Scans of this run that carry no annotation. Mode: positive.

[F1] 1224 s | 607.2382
573.4044 = 86
548.2458 = 82
547.2452 = 76
123.1214 = 100
95.0831 = 63

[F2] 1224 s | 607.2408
570.4101 = 55
547.2176 = 100
490.3247 = 41
286.2084 = 59
271.1723 = 38
251.1659 = 61
135.0822 = 36

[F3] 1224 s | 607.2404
547.2592 = 100
251.1686 = 76
205.1992 = 81
127.1134 = 73

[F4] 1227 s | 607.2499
607.2560 = 100
547.2833 = 4
547.1964 = 5
283.2519 = 5
251.1633 = 6

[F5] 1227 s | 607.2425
548.2737 = 75
547.2333 = 100
304.2679 = 54

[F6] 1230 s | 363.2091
319.1990 = 6
300.2077 = 6
251.2199 = 6
225.1864 = 5
187.1724 = 6
187.1180 = 6
183.1234 = 9
179.0703 = 6
161.0942 = 7
151.1114 = 9
148.0852 = 14
147.0796 = 100
145.0745 = 6
137.0627 = 6
125.0970 = 5
121.0630 = 15
95.0990 = 7
91.0881 = 7

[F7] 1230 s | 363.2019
317.2076 = 12
299.2025 = 6
285.1852 = 5
267.1728 = 7
187.1231 = 4
175.1148 = 4
151.1135 = 5
148.0852 = 11
147.0805 = 100
141.1449 = 4
137.0527 = 5
135.0797 = 5
131.0865 = 5
121.0698 = 13

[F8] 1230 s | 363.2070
285.1868 = 11
257.1759 = 6
210.1904 = 8
209.1470 = 7
187.1072 = 13
183.1377 = 5
177.1306 = 7
175.0945 = 6
163.1071 = 6
161.1036 = 5
161.0654 = 5
159.1173 = 5
151.1136 = 7
148.0895 = 8
147.1326 = 11
147.0807 = 100
135.0774 = 8
121.0639 = 12
109.1003 = 7
90.0552 = 5

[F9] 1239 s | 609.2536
591.2504 = 100
329.2251 = 30
221.2225 = 32

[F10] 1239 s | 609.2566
592.2891 = 57
591.2639 = 100
577.2451 = 33
550.3029 = 36
547.4268 = 35
533.4135 = 32
251.1568 = 46

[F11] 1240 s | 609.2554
592.3193 = 38
591.2523 = 100
533.2803 = 31
269.1878 = 37
251.1623 = 30

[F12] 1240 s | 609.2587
609.2643 = 100
592.2541 = 11
591.2759 = 14
578.2798 = 4
559.2416 = 5
531.2162 = 5
145.0991 = 4

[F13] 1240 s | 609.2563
592.2639 = 77
591.2634 = 100
531.2463 = 22

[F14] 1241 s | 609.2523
607.2320 = 22
593.2494 = 16
592.4693 = 17
592.3765 = 18
592.2565 = 39
591.2630 = 100
559.2264 = 18
551.2532 = 20
549.2714 = 23
531.2190 = 25
376.3217 = 16
269.1774 = 17

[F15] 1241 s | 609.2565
592.2616 = 51
591.4365 = 21
591.2554 = 100
577.3098 = 23
559.2319 = 40
285.2236 = 23
131.0705 = 20

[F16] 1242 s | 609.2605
609.2629 = 100
592.2643 = 11
591.2579 = 16
549.2550 = 4
292.3229 = 3

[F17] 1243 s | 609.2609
609.2687 = 100
592.2665 = 7
591.2627 = 14
559.2507 = 3
374.2755 = 3
227.1471 = 3
220.1708 = 4

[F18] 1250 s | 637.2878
621.4223 = 6
619.4180 = 8
604.4214 = 5
583.2399 = 7
582.3928 = 5
582.2493 = 28
581.2432 = 100
576.4311 = 5
525.1827 = 9
393.0895 = 13
381.4229 = 5
329.2269 = 5
301.2190 = 9
287.1997 = 6
285.1858 = 5
276.2325 = 5
273.2149 = 6

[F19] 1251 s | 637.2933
621.4439 = 4
621.3779 = 4
620.3442 = 5
619.4311 = 5
600.4332 = 5
592.4136 = 7
591.4056 = 5
583.2395 = 5
582.2493 = 27
581.2445 = 100
527.2146 = 5
525.1855 = 10
393.1264 = 7
393.0792 = 6
337.0289 = 9
273.2233 = 4
269.2084 = 6
257.2179 = 6
158.1564 = 5
127.0950 = 6
95.0874 = 5

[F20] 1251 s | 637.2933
621.4352 = 6
619.4407 = 8
619.3889 = 8
603.4081 = 6
583.2643 = 9
582.2524 = 34
581.2446 = 100
575.4908 = 7
573.4559 = 5
526.2294 = 6
525.1808 = 10
469.1240 = 6
393.0901 = 7
337.0208 = 8
317.2112 = 7
276.2717 = 5
273.2236 = 14
271.2231 = 6
239.0406 = 9
173.1376 = 8
119.0866 = 5

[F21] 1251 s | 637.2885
620.4787 = 9
620.4045 = 9
619.4750 = 8
591.4059 = 6
583.2431 = 18
582.3202 = 19
582.2430 = 35
581.4283 = 6
581.2460 = 100
575.4211 = 8
526.2118 = 13
525.1934 = 21
393.0852 = 16
317.2030 = 8
303.2011 = 8
301.2191 = 12
299.2430 = 7
297.1667 = 6
289.2200 = 9
287.2154 = 11
285.2169 = 6
274.2289 = 7
273.2278 = 13
257.2180 = 6
147.1321 = 11

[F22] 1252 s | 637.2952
637.3040 = 93
619.3802 = 6
591.4379 = 7
583.2994 = 8
583.2324 = 11
582.3071 = 19
582.2379 = 39
581.2428 = 100
525.1913 = 6
393.0923 = 11
351.2271 = 6
317.2058 = 6
301.2116 = 7
277.1831 = 5
145.1058 = 6
133.1013 = 6
127.1141 = 6

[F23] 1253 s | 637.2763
619.4347 = 11
619.3522 = 14
618.6682 = 10
603.4071 = 13
601.3416 = 11
582.3292 = 30
582.2494 = 58
581.2499 = 100
526.2199 = 11
525.1670 = 14
393.0889 = 19
301.2315 = 13
299.2117 = 10
281.2132 = 10
127.1169 = 12

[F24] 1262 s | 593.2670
591.2631 = 100
336.2597 = 18
235.2280 = 23
197.1460 = 19

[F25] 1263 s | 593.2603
591.2651 = 100
583.5359 = 23
487.2240 = 22
327.2389 = 22
285.2193 = 24

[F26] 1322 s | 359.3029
342.3015 = 5
341.3030 = 19
285.2783 = 12
268.2687 = 7
267.2690 = 31
155.1766 = 5
149.1418 = 4
137.1311 = 8
127.1465 = 10
125.1271 = 6
123.1168 = 12
113.1331 = 4
111.1166 = 18
110.1099 = 5
109.1015 = 42
103.0751 = 6
99.1171 = 17
97.1014 = 30
96.0884 = 6
95.0866 = 91
85.1015 = 100
83.0849 = 28
81.0699 = 33
72.0912 = 14
71.0852 = 83
69.0700 = 15
67.0545 = 24
57.0713 = 8

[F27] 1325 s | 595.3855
578.4103 = 22
577.3867 = 59
551.5941 = 5
551.4137 = 10
550.3972 = 38
549.3925 = 100
532.3950 = 22
531.3806 = 24
503.3810 = 10
469.3538 = 5
285.2259 = 12
276.1704 = 6
275.1694 = 36
257.2264 = 61
248.1703 = 6
247.1677 = 26
245.1525 = 8
241.1165 = 5
230.1569 = 7
229.1596 = 21
217.8402 = 5
211.1521 = 9
201.1749 = 8
187.2242 = 6
173.1298 = 6
147.1167 = 7
145.1010 = 19
133.0991 = 12
131.0850 = 6
83.0866 = 6

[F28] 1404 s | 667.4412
348.2310 = 5
347.2225 = 15
330.2194 = 35
329.3376 = 7
329.2110 = 100
328.3044 = 5
315.2025 = 4
311.1954 = 4
301.2227 = 7
298.1933 = 12
297.1858 = 69
279.1683 = 4
270.1873 = 5
269.1889 = 26
252.1789 = 5
219.1336 = 8
149.1340 = 12
131.0846 = 4

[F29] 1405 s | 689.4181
689.4282 = 26
370.2113 = 8
369.2024 = 24
344.2233 = 19
343.2244 = 100
326.2632 = 5
325.2157 = 18

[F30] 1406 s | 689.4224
369.2051 = 27
344.2285 = 17
343.2234 = 100
325.2171 = 17

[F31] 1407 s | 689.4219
370.2084 = 8
369.2069 = 24
344.2325 = 23
343.2259 = 100
325.2127 = 20

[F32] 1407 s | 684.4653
347.2203 = 15
331.2209 = 5
330.2148 = 20
329.2146 = 100
301.2159 = 6
298.1852 = 7
297.1866 = 49
269.1890 = 20
149.1326 = 5

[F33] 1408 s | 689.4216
370.1990 = 8
369.2057 = 29
346.1928 = 4
344.2270 = 21
343.2233 = 100
325.2130 = 10
313.2469 = 4

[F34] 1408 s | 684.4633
649.4359 = 5
347.2189 = 14
330.2150 = 18
329.2112 = 100
301.2209 = 6
298.1893 = 8
297.1856 = 44
269.1921 = 12
257.2440 = 4
149.1387 = 4

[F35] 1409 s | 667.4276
665.4427 = 5
348.2366 = 6
347.2195 = 15
331.1994 = 5
330.2208 = 27
329.2110 = 100
315.2090 = 5
301.2502 = 7
298.1899 = 11
297.1859 = 67
287.2045 = 5
280.1711 = 5
270.1915 = 7
269.1918 = 25
149.1346 = 10
131.0903 = 5
121.0640 = 6

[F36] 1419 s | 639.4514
621.4713 = 7
620.4412 = 13
619.4410 = 7
619.3763 = 6
605.3864 = 7
604.4402 = 18
603.4476 = 24
592.5244 = 7
592.4498 = 11
591.4496 = 13
576.5059 = 6
575.4451 = 9
574.4271 = 7
573.4358 = 15
321.2422 = 21
319.2221 = 16
318.2122 = 8
304.2332 = 29
303.2293 = 100
302.2230 = 10
301.2174 = 60
285.2070 = 7
276.2380 = 9
275.2359 = 30
274.2244 = 7
273.2204 = 29
271.2151 = 6
257.2601 = 8
255.2006 = 9
220.1422 = 6
219.1432 = 12
173.1336 = 6
146.1033 = 6
145.1080 = 8
143.1143 = 7
81.0806 = 7

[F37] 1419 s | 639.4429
621.4296 = 8
620.4091 = 6
619.5075 = 7
619.4474 = 9
604.4445 = 14
603.4506 = 18
592.4997 = 7
591.4866 = 7
591.4273 = 8
575.4564 = 5
574.4274 = 8
573.4312 = 11
545.4321 = 5
321.2399 = 21
320.2281 = 5
319.2811 = 6
319.2274 = 13
317.2224 = 6
304.2348 = 36
303.2360 = 100
302.2293 = 12
301.2184 = 44
299.2085 = 5
289.2216 = 8
285.2201 = 7
276.2384 = 9
275.2384 = 28
273.2233 = 34
257.2337 = 7
233.1577 = 6
219.1459 = 17
175.1490 = 8
160.1220 = 6
145.1153 = 6
119.0780 = 5
117.0690 = 6

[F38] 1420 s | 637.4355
621.4315 = 8
620.5123 = 7
620.4368 = 15
619.4302 = 18
604.5253 = 6
604.4427 = 7
603.4313 = 15
601.4350 = 6
592.4470 = 12
591.4432 = 52
574.4366 = 16
573.4261 = 25
557.4167 = 6
556.4447 = 6
517.3890 = 6
321.2398 = 17
319.2257 = 14
317.2684 = 6
317.2122 = 16
304.2274 = 7
303.2321 = 100
302.2187 = 6
301.2177 = 48
290.2259 = 6
289.2116 = 19
285.2236 = 8
276.2324 = 11
275.2406 = 24
273.2191 = 24
271.2144 = 13
257.2228 = 12
255.2134 = 9
219.1469 = 16
149.1323 = 7
131.0808 = 7
127.1303 = 7

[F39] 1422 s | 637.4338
637.4351 = 8
620.4424 = 37
619.4421 = 71
603.4435 = 12
602.4735 = 9
601.4326 = 13
593.4432 = 10
592.4483 = 37
591.4459 = 100
575.4266 = 13
574.4493 = 44
573.4233 = 58
555.4211 = 10
545.4241 = 9
335.2549 = 8
321.2441 = 9
319.2247 = 12
317.2279 = 20
303.2332 = 44
301.2159 = 16
299.2011 = 10
289.2185 = 43
287.1942 = 9
285.2212 = 24
275.2380 = 10
273.2123 = 9
271.2056 = 12
269.1875 = 13
258.2275 = 15
257.2305 = 26
219.1403 = 9
159.1185 = 13
145.1005 = 13
133.1008 = 11
131.0844 = 13
119.0918 = 10

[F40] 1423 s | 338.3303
321.3159 = 8
170.1551 = 7
163.1506 = 10
156.1383 = 10
153.1299 = 7
149.1311 = 19
142.1241 = 8
139.1134 = 21
135.1186 = 25
128.1073 = 27
125.1333 = 7
125.0970 = 17
123.1173 = 13
121.1013 = 29
114.0915 = 29
111.1169 = 37
111.0806 = 25
109.1010 = 35
107.0862 = 20
100.0766 = 39
98.1026 = 7
97.1012 = 72
97.0664 = 27
95.0866 = 43
93.0714 = 16
86.0606 = 18
85.1023 = 19
84.0888 = 9
83.0863 = 100
81.0694 = 43
79.0552 = 8
72.0831 = 9
71.0862 = 34
70.0716 = 10
69.0704 = 62
67.0548 = 16

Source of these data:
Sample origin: Eremophila pungens
Instrument: micrOTOF-Q II
Phylogenetic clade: h12
Setting: eremean
Material: leaf extract
Dataset: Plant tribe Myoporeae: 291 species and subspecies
